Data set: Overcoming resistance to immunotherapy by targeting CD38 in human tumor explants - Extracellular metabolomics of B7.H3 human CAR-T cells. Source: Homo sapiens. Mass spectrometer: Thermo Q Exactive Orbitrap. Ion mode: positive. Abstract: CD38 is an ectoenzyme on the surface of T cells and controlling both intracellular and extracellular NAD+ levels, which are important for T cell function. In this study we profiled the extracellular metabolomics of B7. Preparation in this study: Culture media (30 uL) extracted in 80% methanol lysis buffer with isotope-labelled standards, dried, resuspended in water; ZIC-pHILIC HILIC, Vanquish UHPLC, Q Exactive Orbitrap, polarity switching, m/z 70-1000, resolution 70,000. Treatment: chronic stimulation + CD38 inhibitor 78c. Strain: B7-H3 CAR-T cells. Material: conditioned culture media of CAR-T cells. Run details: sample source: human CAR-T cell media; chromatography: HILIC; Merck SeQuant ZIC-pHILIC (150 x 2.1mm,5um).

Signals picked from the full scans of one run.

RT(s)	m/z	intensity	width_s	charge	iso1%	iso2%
604	202.071	1.1e6	12	-	-	-
604	260.074	7.5e5	15	-	-	-
604	157.061	7.4e5	10	-	-	-
604	168.138	5.0e5	135	-	-	-
604	92.046	3.4e5	6	-	-	-
604	212.104	3.3e5	33	-	-	-
605	215.018	1.2e6	9	-	-	-
605	230.114	9.9e5	18	-	-	-
605	201.087	5.5e5	14	-	-	-
605	218.150	4.6e5	9	-	-	-
605	252.134	4.6e5	17	-	-	-
605	327.076	4.1e5	8	-	-	-
605	280.102	4.0e5	29	-	-	-
605	279.119	3.7e5	15	-	-	-
607	321.093	1.4e6	13	1	15	-
607	172.097	3.5e5	23	-	-	-
607	173.021	3.4e5	7	-	-	-
607	204.098	3.4e5	14	-	-	-
609	364.121	1.5e6	6	-	-	-
609	342.139	1.0e6	10	-	-	-
609	271.104	6.4e5	15	-	-	-
609	170.081	6.2e5	105	-	-	-
609	307.685	3.8e5	13	2	54	-
610	273.119	2.6e6	15	1	13	-
610	194.118	6.4e5	145	-	-	-
611	287.110	6.9e5	13	-	-	-
611	166.061	4.7e5	23	-	-	-
612	232.129	4.3e5	10	-	-	-
613	250.092	2.5e6	14	-	-	-
613	292.103	2.5e6	14	1	12	-
613	166.064	1.5e6	10	-	-	-
613	234.108	1.3e6	16	-	-	-
613	335.156	1.1e6	16	-	-	-
613	273.130	6.1e5	12	-	-	-
613	332.095	3.4e5	10	-	-	-
614	123.040	1.6e6	81	-	-	-
614	190.107	1.2e6	51	-	-	-
614	210.035	1.1e6	16	-	-	-
614	324.059	8.3e5	14	-	-	-
614	192.033	7.9e5	14	-	-	-
